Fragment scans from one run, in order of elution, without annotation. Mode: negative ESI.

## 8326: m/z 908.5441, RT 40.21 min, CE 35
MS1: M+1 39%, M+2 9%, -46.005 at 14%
761.346 100
756.344 81
799.097 75
538.298 58
751.820 55
742.884 49
754.260 47
479.994 44
765.655 38
603.124 38
397.129 30
726.472 24

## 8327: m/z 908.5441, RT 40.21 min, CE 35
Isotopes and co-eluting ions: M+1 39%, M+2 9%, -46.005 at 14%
677.207 100
895.840 90
427.288 63
463.374 61
631.128 52
849.192 50
568.133 50
757.390 35
863.439 35
293.242 28
384.301 28

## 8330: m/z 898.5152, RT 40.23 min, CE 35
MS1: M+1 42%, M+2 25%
832.373 100

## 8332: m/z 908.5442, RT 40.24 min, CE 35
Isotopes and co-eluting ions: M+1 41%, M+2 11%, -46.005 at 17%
710.914 100
756.239 91
796.702 57
564.863 46
523.401 40
848.736 34
550.028 34
863.998 26

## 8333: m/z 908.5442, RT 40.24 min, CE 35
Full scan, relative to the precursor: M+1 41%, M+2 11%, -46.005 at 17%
832.627 100
601.553 83
584.890 65
582.718 56
891.509 48
673.307 47

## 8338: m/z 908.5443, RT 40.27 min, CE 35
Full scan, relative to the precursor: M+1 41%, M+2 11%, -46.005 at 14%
832.173 100
891.569 85
498.454 57
596.309 47
864.670 44
651.028 41
460.096 34
721.662 30
710.953 30

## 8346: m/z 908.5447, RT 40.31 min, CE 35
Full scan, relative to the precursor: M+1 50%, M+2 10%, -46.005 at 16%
829.136 100
651.546 88
858.576 51
619.120 43
738.385 41
761.804 30
864.526 26
891.593 24
840.776 24

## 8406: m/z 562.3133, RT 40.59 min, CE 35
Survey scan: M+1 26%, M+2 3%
502.098 100
277.269 1

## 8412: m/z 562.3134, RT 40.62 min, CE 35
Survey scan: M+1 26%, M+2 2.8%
502.152 100
277.273 1

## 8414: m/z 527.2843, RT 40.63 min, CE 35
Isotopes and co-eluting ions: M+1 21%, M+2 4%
277.252 100
267.209 36
249.076 27
509.291 20
231.130 3
467.187 3
508.690 2
175.051 2
204.974 2

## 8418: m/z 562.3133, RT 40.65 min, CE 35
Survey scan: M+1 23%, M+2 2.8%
502.156 100
277.313 1

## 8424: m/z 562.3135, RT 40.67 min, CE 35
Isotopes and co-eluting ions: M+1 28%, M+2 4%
502.176 100
277.250 1

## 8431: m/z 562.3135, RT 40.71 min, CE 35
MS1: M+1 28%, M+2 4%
502.160 100
277.333 1

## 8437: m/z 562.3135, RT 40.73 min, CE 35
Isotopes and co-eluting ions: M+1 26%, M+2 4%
502.116 100
277.255 2

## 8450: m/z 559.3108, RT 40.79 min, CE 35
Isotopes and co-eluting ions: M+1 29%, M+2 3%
512.914 100
277.185 49
253.028 7

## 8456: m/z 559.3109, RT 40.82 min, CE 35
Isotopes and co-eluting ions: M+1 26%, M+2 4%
512.967 100
277.221 58
512.310 12
253.180 7
235.073 1

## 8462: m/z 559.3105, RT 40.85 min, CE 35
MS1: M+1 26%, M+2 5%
513.007 100
277.258 60
512.279 13
253.191 7
235.152 2

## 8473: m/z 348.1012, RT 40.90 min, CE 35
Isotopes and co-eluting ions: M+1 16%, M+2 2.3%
207.039 100
304.132 75

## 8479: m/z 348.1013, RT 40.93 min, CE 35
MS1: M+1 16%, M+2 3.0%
207.050 100
304.058 84

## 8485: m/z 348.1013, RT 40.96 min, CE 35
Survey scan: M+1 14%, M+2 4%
207.054 100
304.086 81

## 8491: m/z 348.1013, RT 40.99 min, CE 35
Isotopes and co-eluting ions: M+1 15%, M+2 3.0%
207.069 100
304.128 91

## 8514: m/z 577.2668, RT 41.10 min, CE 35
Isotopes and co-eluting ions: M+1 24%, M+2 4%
224.987 100
299.027 52
277.251 16
243.048 15
207.044 10
317.165 5
164.950 4
183.056 2
226.101 2
521.182 1
278.245 1
469.189 1
300.093 1

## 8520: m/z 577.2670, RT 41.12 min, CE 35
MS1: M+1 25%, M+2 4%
225.053 100
299.004 49
277.211 21
243.045 12
207.007 7
317.082 6
165.063 5
183.070 2
226.147 2
521.388 1

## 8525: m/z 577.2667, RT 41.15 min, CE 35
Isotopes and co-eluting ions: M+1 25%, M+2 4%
225.019 100
299.040 46
277.199 21
243.086 12
206.952 9
165.066 4
317.076 3
183.068 3
226.092 2
189.000 2
469.202 1

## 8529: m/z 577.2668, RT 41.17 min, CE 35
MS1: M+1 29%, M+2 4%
225.022 100
299.032 50
277.233 22
243.131 15
207.081 11
317.146 6
164.995 5
183.170 3
225.921 1
521.016 1
300.289 1

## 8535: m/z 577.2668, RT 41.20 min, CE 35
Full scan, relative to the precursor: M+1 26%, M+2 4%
224.981 100
299.079 54
277.186 20
243.141 13
207.014 10
317.008 6
183.024 4
165.071 3
189.149 2
225.889 2
469.153 1
300.071 1

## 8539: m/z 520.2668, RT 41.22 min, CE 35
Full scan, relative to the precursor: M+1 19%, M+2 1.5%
433.127 100
153.034 11

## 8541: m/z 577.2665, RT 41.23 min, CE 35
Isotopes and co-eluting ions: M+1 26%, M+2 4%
225.065 100
299.119 47
277.273 21
243.048 14
207.070 11
317.061 6
165.037 5
183.109 4
226.140 2
469.235 1

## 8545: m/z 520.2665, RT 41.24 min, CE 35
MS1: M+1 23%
433.125 100
153.112 11

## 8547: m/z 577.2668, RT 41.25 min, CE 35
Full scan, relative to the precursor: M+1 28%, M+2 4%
224.999 100
299.063 51
277.316 20
243.065 14
207.052 11
183.122 5
317.115 5
165.025 3
226.123 3
189.002 2

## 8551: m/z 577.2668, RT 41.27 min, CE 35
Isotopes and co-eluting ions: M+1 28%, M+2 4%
225.019 100
299.027 45
225.998 20
243.008 14
300.133 13
277.232 11
278.243 11
207.103 9
317.047 5
182.974 4
227.074 2
208.196 2
165.089 2
244.132 2
301.244 2
189.009 1
469.184 1
318.191 1

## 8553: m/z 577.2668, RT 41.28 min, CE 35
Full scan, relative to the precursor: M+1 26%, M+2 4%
225.055 100
299.114 59
277.209 21
242.985 16
206.977 9
317.110 6
165.021 3
182.957 3
521.104 1
188.941 1

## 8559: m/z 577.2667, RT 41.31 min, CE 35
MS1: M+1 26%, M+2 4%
225.052 100
299.004 56
277.218 20
243.064 17
207.036 11
317.102 6
182.994 4
164.916 2
226.091 1

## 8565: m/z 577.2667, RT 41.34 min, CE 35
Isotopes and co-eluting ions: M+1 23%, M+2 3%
225.013 100
299.042 53
277.204 18
243.032 15
207.110 9
317.171 6
165.019 4
182.941 4
188.983 1
300.150 1
469.343 1

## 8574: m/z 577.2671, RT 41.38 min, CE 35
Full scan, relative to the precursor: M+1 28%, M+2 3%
225.019 100
299.154 52
277.338 22
243.075 14
206.990 9
317.012 6
165.017 4
183.127 4
226.048 4
178.978 2
533.147 2
278.286 2
469.031 1
520.623 1
189.151 1

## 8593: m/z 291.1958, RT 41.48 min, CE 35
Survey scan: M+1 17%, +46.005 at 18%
273.169 100
165.123 46
247.291 38

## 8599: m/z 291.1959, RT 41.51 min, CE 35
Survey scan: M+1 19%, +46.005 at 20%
273.195 100
165.141 50
247.235 41
193.158 1

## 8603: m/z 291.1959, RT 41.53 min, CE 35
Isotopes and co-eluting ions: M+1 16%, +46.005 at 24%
273.206 100
165.194 50
247.293 37
193.174 1

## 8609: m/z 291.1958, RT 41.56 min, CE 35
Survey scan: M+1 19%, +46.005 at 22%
273.199 100
165.196 49
247.219 41

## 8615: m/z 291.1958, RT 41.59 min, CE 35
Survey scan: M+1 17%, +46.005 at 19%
273.191 100
165.145 45

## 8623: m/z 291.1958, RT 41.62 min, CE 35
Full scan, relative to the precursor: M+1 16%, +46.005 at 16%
273.209 100
165.184 46
247.191 38

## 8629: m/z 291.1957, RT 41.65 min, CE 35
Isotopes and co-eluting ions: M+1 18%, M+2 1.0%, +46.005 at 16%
273.217 100
165.148 48
247.241 42
193.178 1
177.002 1
125.109 1

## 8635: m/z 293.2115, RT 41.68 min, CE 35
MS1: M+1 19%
275.172 100
171.144 32
185.162 6
231.271 2
197.206 2
121.111 1

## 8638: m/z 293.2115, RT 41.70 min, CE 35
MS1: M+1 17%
275.187 100
171.140 33
185.221 5
231.262 3
197.194 2

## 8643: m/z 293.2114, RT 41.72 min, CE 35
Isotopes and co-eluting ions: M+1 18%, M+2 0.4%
275.231 100
171.133 36
185.233 5
197.210 2

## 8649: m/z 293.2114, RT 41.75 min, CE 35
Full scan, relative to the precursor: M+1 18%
275.206 100
171.131 33
185.160 6
197.265 2
231.338 2

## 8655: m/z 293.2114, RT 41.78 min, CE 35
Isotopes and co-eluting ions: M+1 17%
275.194 100
171.162 33
185.178 6
197.213 2
231.271 2
121.122 1

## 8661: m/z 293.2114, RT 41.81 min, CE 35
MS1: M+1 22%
275.222 100
171.144 33
185.212 5
197.251 2
121.073 1

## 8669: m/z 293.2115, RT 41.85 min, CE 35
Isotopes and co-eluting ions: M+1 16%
275.229 100
171.121 34
185.203 5
197.192 2
235.205 1
249.195 1
121.148 1
211.250 1

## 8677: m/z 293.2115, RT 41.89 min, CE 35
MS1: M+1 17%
275.208 100
171.172 31
185.089 7
195.135 5
249.270 5
205.151 3
196.190 2
179.230 2
211.265 2
181.213 1
223.247 1
265.266 1

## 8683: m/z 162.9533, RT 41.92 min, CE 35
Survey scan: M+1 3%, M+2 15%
125.125 100
126.968 92
107.069 6
112.922 3
97.099 3
100.991 2

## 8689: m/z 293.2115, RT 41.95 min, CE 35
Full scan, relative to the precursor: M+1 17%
275.210 100
195.147 35
224.209 15
171.160 14
196.145 11
223.227 8
265.277 8
181.219 6
113.134 6
231.242 5
185.177 3
239.245 2
197.143 2
233.267 2
255.822 2
177.067 2
257.163 1

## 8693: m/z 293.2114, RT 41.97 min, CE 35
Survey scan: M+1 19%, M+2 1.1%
275.253 100
195.199 50
205.141 27
179.233 22
224.064 15
223.169 14
249.271 14
196.143 11
113.104 10
171.182 9
181.176 7
231.220 6
177.209 3
233.238 3
239.221 3
167.176 3
169.140 2
185.190 2

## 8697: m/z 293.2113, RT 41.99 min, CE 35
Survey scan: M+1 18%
275.189 100
195.127 49
205.199 25
224.129 21
196.182 16
249.215 15
223.165 12
265.304 10
113.133 8
171.148 5
181.158 5
233.221 4
177.143 4
239.188 3
167.083 3
251.226 2
111.126 1
257.202 1

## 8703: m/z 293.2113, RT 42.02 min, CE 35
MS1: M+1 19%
275.179 100
195.127 59
205.217 28
179.185 28
224.178 21
196.103 18
249.307 16
223.177 15
113.147 12
265.252 11
239.284 5
233.219 3
167.209 3
169.207 2
257.255 2
255.992 2
255.169 2
251.299 2

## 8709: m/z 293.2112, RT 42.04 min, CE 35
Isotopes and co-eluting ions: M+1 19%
275.274 100
195.154 60
205.212 32
224.112 23
196.159 18
249.250 17
223.127 15
265.237 12
181.228 6
239.250 4
255.820 3
233.297 3
167.187 3
207.255 2
197.204 2
257.236 2
251.252 1
149.183 1

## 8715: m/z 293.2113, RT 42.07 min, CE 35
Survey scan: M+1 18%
275.217 100
195.146 55
205.233 29
224.235 20
249.280 19
196.251 17
223.189 16
265.298 11
181.208 9
113.114 9
255.716 4
239.292 3
233.290 3
177.180 3
257.197 2
225.167 2
251.182 1
111.132 1

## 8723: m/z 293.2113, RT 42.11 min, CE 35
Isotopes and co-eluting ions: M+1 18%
275.170 100
195.117 59
205.235 29
224.145 20
249.272 15
196.148 15
223.118 14
265.182 11
181.196 6
186.198 4
239.243 4
185.129 4
255.781 4
177.208 4
233.257 3
248.230 3
171.186 3
167.148 3

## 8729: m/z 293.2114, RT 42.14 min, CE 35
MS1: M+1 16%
275.253 100
195.196 58
205.245 27
224.171 17
249.171 17
223.150 14
196.188 14
265.256 12
113.087 9
181.211 7
274.301 5
233.249 4
239.230 3
257.279 3
167.213 2
247.253 2
169.138 2
207.194 2

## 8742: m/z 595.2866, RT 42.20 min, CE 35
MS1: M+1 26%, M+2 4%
315.106 100
241.041 61
279.275 34
222.966 32
333.097 14
259.096 2
433.239 2
415.178 1

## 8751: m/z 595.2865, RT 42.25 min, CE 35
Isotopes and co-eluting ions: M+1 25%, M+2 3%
315.066 100
241.105 62
279.248 37
222.954 30
333.090 11
259.162 3
415.146 2

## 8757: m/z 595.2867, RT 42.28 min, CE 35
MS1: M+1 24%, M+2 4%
315.127 100
241.007 56
279.261 38
223.052 34
333.046 12
259.038 2
415.192 2

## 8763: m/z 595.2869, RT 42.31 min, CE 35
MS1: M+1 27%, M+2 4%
315.093 100
241.096 57
279.191 37
222.982 33
333.119 8
415.212 3
259.185 3
433.081 1

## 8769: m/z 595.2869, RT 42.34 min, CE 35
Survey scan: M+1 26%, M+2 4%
315.038 100
240.999 62
279.237 36
223.070 34
332.979 10
415.091 2
259.140 2

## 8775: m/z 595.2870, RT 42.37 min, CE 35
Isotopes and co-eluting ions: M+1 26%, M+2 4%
315.037 100
241.093 56
279.297 41
223.001 35
333.058 11
259.120 2
415.159 2
530.993 1

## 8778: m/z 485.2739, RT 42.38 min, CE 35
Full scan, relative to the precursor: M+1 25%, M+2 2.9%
277.203 100
438.910 89
319.070 51
349.097 18
378.681 17
161.083 14
420.969 13
366.815 13
437.833 10
318.345 7
379.341 5
301.206 4
366.053 3
291.291 3
348.310 3
469.364 3
470.445 3
408.790 1

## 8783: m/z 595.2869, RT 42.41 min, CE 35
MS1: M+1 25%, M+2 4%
315.069 100
241.043 65
279.213 35
222.994 29
333.140 9
415.230 2
259.094 2
171.040 1
530.952 1

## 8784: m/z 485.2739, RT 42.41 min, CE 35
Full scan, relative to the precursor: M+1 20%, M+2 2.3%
277.294 100
438.801 87
319.063 46
348.885 24
378.918 21
161.083 16
420.948 13
437.817 11
318.339 11
378.020 5
469.254 4
291.263 3
255.850 2
143.076 2
429.390 1
466.683 1
257.308 1
379.658 1

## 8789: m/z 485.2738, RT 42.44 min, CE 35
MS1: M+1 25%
277.217 100
438.862 91
319.042 59
348.925 24
366.689 18
378.451 16
420.963 16
161.075 15
318.236 15
379.214 14
437.982 13
291.281 6
469.344 4
366.000 4
256.236 4
301.255 3
376.887 2
470.349 2

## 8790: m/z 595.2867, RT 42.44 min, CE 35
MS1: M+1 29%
315.064 100
240.995 60
279.344 34
222.963 26
333.122 10
259.076 3
530.961 2
415.253 2
171.045 2

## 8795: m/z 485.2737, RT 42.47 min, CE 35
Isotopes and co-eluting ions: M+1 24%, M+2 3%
277.205 100
438.935 76
318.902 64
378.773 23
160.895 17
348.988 15
438.155 15
420.940 13
378.042 5
367.156 4
291.233 4
301.293 4
469.392 3
470.443 2
280.141 2
376.932 1
318.030 1
429.341 1

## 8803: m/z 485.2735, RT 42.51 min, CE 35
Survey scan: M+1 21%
277.218 100
438.789 80
319.050 58
437.986 15
378.965 13
421.068 12
349.220 11
161.053 11
469.386 8
318.272 6
470.121 4
291.317 4
378.322 4
256.151 3
439.533 3
280.160 3
429.089 3
301.322 2

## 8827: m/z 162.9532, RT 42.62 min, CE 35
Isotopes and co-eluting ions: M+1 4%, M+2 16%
124.984 100
127.023 98
119.046 6
142.949 4
147.130 3
88.939 2

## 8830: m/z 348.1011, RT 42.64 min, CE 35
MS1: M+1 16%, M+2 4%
207.053 100
304.078 79

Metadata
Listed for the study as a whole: Jatropha curcas, blank sample
Acquired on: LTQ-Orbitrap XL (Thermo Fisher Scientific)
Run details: isolate: KDRI2022_SE15_JC0002; organism: Jatropha curcas; tissue: fruit; dev stage: stage 2
Project: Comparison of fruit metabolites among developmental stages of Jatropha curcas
